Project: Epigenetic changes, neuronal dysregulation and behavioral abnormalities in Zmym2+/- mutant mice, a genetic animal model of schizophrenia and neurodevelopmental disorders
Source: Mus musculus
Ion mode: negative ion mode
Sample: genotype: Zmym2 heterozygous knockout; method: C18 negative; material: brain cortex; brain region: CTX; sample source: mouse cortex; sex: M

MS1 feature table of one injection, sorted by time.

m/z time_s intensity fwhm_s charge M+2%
106.005 776 5.2e5 3 - -
118.927 776 3.6e5 3 - -
106.041 778 1.6e6 1 1 -
83.025 778 3.4e5 1 - -
585.351 779 2.3e6 4 1 6
582.376 779 1.4e6 4 1 7
636.348 779 1.0e6 4 1 7
89.024 779 9.0e5 2 1 -
508.339 779 8.9e5 3 1 5
122.976 779 9.3e5 2 - -
620.322 779 5.1e5 4 1 8
558.332 779 8.9e5 4 1 34
640.291 779 8.6e5 4 1 -
106.005 779 5.4e5 3 - -
89.024 780 8.1e5 1 - -
106.005 781 4.6e5 1 - -
249.186 781 4.8e5 3 1 -
89.024 782 8.8e5 7 - -
106.041 782 1.0e6 4 1 -
106.005 782 5.3e5 1 - -
129.976 783 3.8e5 5 - -
118.927 783 4.3e5 9 - -
118.918 784 8.1e5 8 - -
122.976 785 9.1e5 3 - -
106.005 785 5.6e5 5 - -
129.976 785 4.4e5 4 - -
122.976 786 8.7e5 3 1 -
118.918 787 7.7e5 8 - -
299.201 787 7.0e5 4 1 -
89.024 788 8.1e5 2 - -
118.927 790 4.4e5 5 - -
122.976 790 9.2e5 2 - -
106.005 790 5.9e5 5 - -
249.149 790 5.3e5 3 1 5
106.041 791 1.4e6 1 - -
89.024 791 8.2e5 3 - -
297.243 791 7.0e5 7 - -
790.536 792 3.6e5 106 - -
802.560 792 3.5e5 91 - -
506.324 792 4.3e5 4 1 -
89.024 793 8.2e5 4 - -
106.005 793 5.8e5 3 - -
118.918 794 6.9e5 3 - -
779.563 794 3.3e5 107 - -
106.005 794 6.0e5 2 - -
83.025 794 5.2e5 1 - -
107.036 794 3.9e5 1 - -
594.376 795 5.6e5 4 1 -
118.927 795 4.3e5 4 - -
89.024 796 8.2e5 4 - -
122.976 796 8.9e5 2 - -
118.927 797 3.9e5 2 - -
122.976 797 8.6e5 2 - -
145.050 798 3.8e5 4 1 -
106.005 799 6.6e5 2 - -
118.927 799 4.4e5 5 - -
89.024 799 8.3e5 1 - -
122.976 800 9.4e5 2 - -
269.212 800 7.6e5 3 1 -
118.918 800 6.4e5 3 - -
469.210 800 5.4e5 9 1 10
297.243 800 4.3e5 4 1 -
83.025 800 3.3e5 2 - -
112.986 800 1.0e6 2 - -
89.024 801 8.1e5 1 - -
122.976 802 9.7e5 2 - -
89.024 803 8.5e5 2 - -
118.918 803 6.0e5 3 - -
106.041 803 1.9e6 1 - -
778.559 803 7.2e5 107 - -
112.986 804 1.1e6 6 - -
271.227 804 6.9e5 4 1 -
106.005 804 6.9e5 6 - -
122.976 805 1.0e6 5 - -
106.005 806 6.4e5 1 - -
297.243 806 4.8e5 4 1 -
112.986 807 1.2e6 2 - -
122.976 808 9.2e5 2 - -
106.005 808 6.5e5 2 - -
118.927 809 4.0e5 1 - -
106.004 809 6.4e5 1 - -
106.041 810 2.3e6 3 - -
106.005 810 6.5e5 3 - -
122.976 810 9.7e5 2 - -
118.927 810 4.3e5 2 - -
89.024 811 8.5e5 2 - -
112.986 812 1.1e6 4 - -
106.005 812 7.7e5 3 - -
118.927 812 4.4e5 2 - -
133.999 812 3.3e5 11 - -
106.041 813 3.0e6 1 1 -
122.976 813 1.0e6 2 - -
83.025 813 5.6e5 1 - -
89.024 813 8.7e5 2 - -
106.041 814 2.1e6 2 - -
112.986 814 1.1e6 2 - -
118.927 814 4.5e5 6 - -
122.976 815 1.0e6 4 - -
106.005 815 6.6e5 2 - -
106.005 817 7.3e5 3 - -
96.960 817 3.0e6 8 - -
89.024 817 8.9e5 5 - -
107.036 817 3.8e5 2 - -
109.040 817 3.5e5 2 - -
112.985 817 1.2e6 6 - -
804.575 819 2.6e6 100 1 13
827.563 819 9.1e5 129 - -
776.544 819 8.7e5 43 1 -
106.005 819 7.3e5 1 - -
738.507 819 3.4e5 74 1 -
106.004 820 6.6e5 1 - -
112.985 821 1.2e6 2 - -
122.976 821 1.0e6 6 - -
529.279 822 2.4e6 3 1 8
106.005 822 7.9e5 2 - -
118.927 822 4.3e5 4 1 -
83.025 822 4.4e5 1 - -
129.976 823 4.7e5 67 - -
107.036 823 3.3e5 2 - -
106.005 824 7.5e5 2 - -
122.976 824 1.1e6 2 - -
112.986 825 1.2e6 3 - -
118.927 825 4.7e5 4 - -
325.217 825 5.8e5 3 1 -
89.024 826 8.9e5 2 - -
96.960 826 2.8e6 3 - -
106.005 826 8.4e5 4 - -
122.976 827 1.1e6 3 - -
112.986 827 1.2e6 2 - -
83.025 827 1.4e6 1 - -
107.036 827 7.1e5 1 - -
109.041 827 5.7e5 1 - -
145.052 827 4.2e5 1 - -
107.044 827 4.0e5 1 - -
130.041 827 3.9e5 1 - -
132.057 827 3.4e5 1 - -
118.927 828 4.4e5 2 - -
369.158 828 7.5e5 8 1 9
96.960 829 2.7e6 13 - -
112.986 829 1.2e6 1 - -
89.024 829 9.4e5 3 - -
122.976 832 1.1e6 4 - -
89.024 833 9.0e5 2 - -
118.927 833 4.4e5 5 1 -
112.986 833 1.2e6 5 - -
89.024 834 8.6e5 1 - -
455.249 834 1.9e6 9 1 -
409.244 834 6.6e5 8 1 -
472.239 834 4.6e5 7 1 10
277.217 835 9.5e5 3 1 -
118.927 835 4.9e5 2 - -
106.005 836 9.1e5 2 - -
122.976 836 1.2e6 2 - -
83.025 836 8.9e5 1 - -
107.036 836 5.6e5 1 1 -
109.040 836 4.4e5 1 - -
145.051 836 3.4e5 1 - -
118.927 837 4.2e5 2 - -
112.985 837 1.2e6 4 - -
187.097 837 4.1e5 4 1 -
106.005 838 9.2e5 3 - -
89.024 839 9.0e5 5 - -
122.976 840 1.3e6 6 - -
112.986 840 1.3e6 3 - -
271.227 840 5.5e5 4 - -
83.025 841 8.2e5 2 - -
107.036 841 5.7e5 1 - -
277.217 841 1.5e6 3 1 2
96.960 842 2.2e6 6 - -
106.005 842 8.9e5 2 - -
295.188 842 4.4e5 3 1 -
83.025 843 9.1e5 6 - -
89.024 843 9.5e5 4 - -
133.999 843 4.6e5 30 - -
112.985 844 1.2e6 3 1 -
106.005 844 9.9e5 2 - -
122.976 845 1.3e6 2 - -
106.005 846 1.1e6 2 - -
118.927 846 4.7e5 8 - -
122.976 846 1.3e6 2 - -
746.512 847 8.6e5 36 1 -
830.591 847 5.7e5 25 1 15
773.580 847 4.5e5 13 1 -
821.565 847 4.5e5 39 1 -
223.028 847 4.3e5 3 - -
255.233 847 4.1e5 57 - -
83.025 848 2.3e6 1 1 -
96.960 848 2.0e6 3 - -
107.036 848 1.6e6 1 1 -
109.040 848 8.9e5 3 - -
145.052 848 8.5e5 3 1 -
92.025 848 6.7e5 1 - -
131.036 848 6.6e5 3 1 9
130.041 848 6.5e5 3 1 6
133.052 848 6.0e5 1 - -
132.057 848 4.8e5 3 1 -
121.052 848 4.5e5 3 - -
120.057 848 4.4e5 4 - -
110.036 848 3.9e5 1 - -
157.052 848 3.8e5 3 1 -
118.041 848 3.3e5 1 - -
171.102 849 8.5e5 3 1 -
106.005 850 1.0e6 2 - -
96.960 851 1.7e6 1 - -
112.986 851 1.1e6 8 - -
127.001 851 4.6e5 6 - -
133.999 852 5.2e5 8 - -
107.036 852 1.1e6 1 - -
145.052 852 5.8e5 1 - -
107.044 852 5.4e5 1 - -
92.025 852 4.1e5 1 - -
83.025 852 1.4e6 1 - -
106.005 852 1.1e6 2 - -
131.036 852 4.9e5 1 - -
133.052 852 4.1e5 1 - -
96.960 853 1.8e6 2 - -
106.005 853 1.2e6 1 - -
89.024 853 8.5e5 2 - -
118.927 854 4.8e5 11 - -
112.985 855 1.1e6 5 - -
89.024 855 7.8e5 2 - -
131.036 855 3.4e5 2 - -
89.024 856 8.2e5 2 - -
131.036 856 4.5e5 1 - -
130.041 856 3.8e5 3 1 -
145.052 856 3.6e5 1 1 -
96.960 856 1.7e6 2 - -
122.976 856 1.4e6 4 - -
106.005 856 1.2e6 4 - -
131.036 857 3.9e5 1 - -
117.928 857 2.4e6 79 - -
96.960 857 1.7e6 2 - -
81.810 858 3.4e5 2 - -
412.210 859 2.1e6 4 1 4
283.243 859 1.4e6 3 1 -
677.454 859 1.2e6 3 1 12
427.157 859 1.1e6 2 1 -
118.927 859 4.2e5 1 - -
134.894 859 2.9e6 3 - -
363.209 859 9.4e5 3 1 30
136.891 859 9.2e5 3 - -
135.895 859 3.6e5 3 - -
96.960 860 1.7e6 2 - -
131.036 860 1.1e6 2 1 -
145.052 860 1.1e6 1 - -
130.041 860 8.4e5 1 - -
133.052 860 7.3e5 1 - -
157.052 860 6.8e5 3 - -
109.041 860 6.4e5 1 - -
121.052 860 6.3e5 1 - -
132.057 860 5.7e5 1 - -
92.025 860 5.3e5 1 - -
163.062 860 5.0e5 1 - -
171.067 860 4.4e5 4 - -
118.041 860 4.2e5 1 - -
159.067 860 3.9e5 1 - -
172.062 860 3.3e5 4 - -
409.235 860 5.1e5 4 - -
117.929 861 2.9e6 11 - -
107.036 861 2.1e6 2 - -
96.960 861 1.8e6 6 - -
145.052 861 1.3e6 2 - -
109.040 861 1.0e6 2 - -
133.052 861 7.2e5 2 - -
92.025 861 7.1e5 1 - -
826.559 861 5.8e5 9 - -
118.041 861 4.8e5 2 - -
110.036 861 4.6e5 2 - -
163.062 861 3.9e5 2 - -
148.051 861 3.8e5 1 - -
134.036 861 3.6e5 2 - -
122.036 861 3.6e5 1 - -
321.204 861 3.4e5 5 - -
131.036 862 8.7e5 1 - -
120.057 862 5.6e5 4 - -
804.575 862 1.3e6 9 1 -
776.544 862 4.9e5 9 - -
830.591 862 3.4e5 9 - -
83.025 863 1.6e6 1 - -
131.036 863 5.7e5 2 - -
146.011 863 5.0e5 38 - -
92.025 863 4.5e5 1 - -
146.966 863 1.8e6 9 - -
89.024 863 8.0e5 8 - -
112.985 864 9.9e5 5 - -
150.991 864 3.9e5 10 - -
145.052 866 4.0e5 1 - -
255.232 866 3.3e5 9 - -
96.960 866 1.3e6 2 - -
146.966 867 1.7e6 4 - -
130.041 867 4.9e5 2 - -
83.025 868 1.4e6 1 - -
107.036 868 1.3e6 1 - -
109.040 868 5.6e5 2 - -
133.999 868 7.0e5 17 - -
134.894 869 2.7e6 1 - -
106.005 869 1.7e6 4 - -
96.960 869 1.4e6 5 - -
107.036 869 2.4e6 1 - -
83.025 869 1.9e6 2 - -
145.052 869 1.1e6 2 1 -
131.036 869 9.2e5 1 - -
107.044 869 8.8e5 2 - -
133.052 869 5.9e5 2 - -
92.025 869 5.3e5 1 - -
120.057 869 4.5e5 2 - -
132.057 869 4.4e5 3 - -
121.052 869 3.6e5 3 - -
122.036 869 3.4e5 1 - -
90.009 869 3.3e5 1 - -
122.976 869 2.5e6 5 - -
161.913 870 9.4e5 2 - -
115.921 870 9.5e5 5 - -
117.928 870 3.0e6 2 - -
388.210 870 2.0e6 4 - -
136.891 870 1.5e6 4 - -
629.453 870 1.3e6 3 1 13
339.209 870 8.1e5 3 1 34
135.895 870 5.4e5 4 - -
403.157 870 1.6e6 2 1 -
117.929 871 2.4e6 2 - -
161.913 872 9.0e5 3 - -
389.213 872 4.2e5 4 - -
371.220 872 2.9e6 5 1 -
146.966 872 1.6e6 1 - -
131.036 872 1.5e6 1 1 -
134.895 872 2.5e6 2 - -
83.025 873 2.9e6 1 1 -
145.052 873 1.7e6 3 1 -
157.052 873 7.6e5 4 - -
385.235 873 5.6e5 3 1 -
90.009 873 5.2e5 2 - -
122.036 873 4.5e5 2 - -
92.025 873 8.3e5 3 - -
132.057 873 7.4e5 3 1 9
120.057 873 7.0e5 4 1 6
110.036 873 5.2e5 2 - -
134.036 873 4.7e5 3 - -
172.062 873 4.7e5 4 - -
163.062 873 4.7e5 3 - -
91.030 873 4.5e5 2 - -
159.067 873 4.5e5 3 1 -
147.067 873 4.4e5 3 - -
186.078 873 4.2e5 4 - -
213.089 873 3.6e5 3 - -
146.011 873 6.3e5 10 - -
107.036 874 2.6e6 2 - -
83.025 874 2.3e6 1 - -
109.040 874 1.0e6 2 1 -
130.041 874 1.0e6 4 - -
133.052 874 1.0e6 3 1 -
121.052 874 6.5e5 4 1 -
118.041 874 6.1e5 3 1 -
116.025 874 4.9e5 2 - -
804.575 875 8.1e5 6 1 12
146.966 876 2.1e6 5 - -
96.960 876 1.4e6 5 - -
118.927 876 7.2e5 18 - -
138.970 876 5.3e5 15 - -
146.966 877 1.8e6 2 - -
118.927 878 8.3e5 2 - -
107.036 878 2.0e6 1 - -
83.025 878 2.0e6 1 1 -
145.052 878 1.1e6 1 - -
109.040 878 9.1e5 1 - -
89.024 878 9.1e5 22 - -
131.036 878 7.9e5 1 - -
133.052 878 7.9e5 1 - -
130.041 878 7.0e5 1 - -
150.991 878 6.2e5 13 - -
92.025 878 5.6e5 1 - -
157.052 878 4.7e5 1 - -
118.041 878 4.4e5 1 - -
91.030 878 3.4e5 1 - -
106.005 879 2.5e6 5 - -
347.220 879 8.8e5 3 1 -
118.927 879 7.4e5 1 - -
253.217 879 4.3e5 3 1 -
149.988 879 4.1e5 5 - -
107.036 880 1.3e6 2 - -
110.007 880 8.7e5 20 - -
361.235 880 4.4e5 3 1 -
364.210 880 3.6e5 3 1 -
106.005 881 2.2e6 2 - -
115.004 881 5.2e5 26 1 -
241.217 881 1.4e6 3 - -
330.251 881 7.9e5 3 1 -
131.036 882 8.2e5 3 - -
133.052 883 6.3e5 1 1 -
120.057 883 4.5e5 3 - -
83.025 884 3.1e6 3 1 -
96.960 884 1.3e6 3 - -
213.078 884 5.4e5 15 - -
145.052 884 2.0e6 2 1 -
131.036 884 1.8e6 2 1 4
130.041 884 1.2e6 3 1 11
92.025 884 1.0e6 2 - -
146.011 884 8.7e5 8 - -
121.052 884 8.4e5 2 - -
157.052 884 8.1e5 3 - -
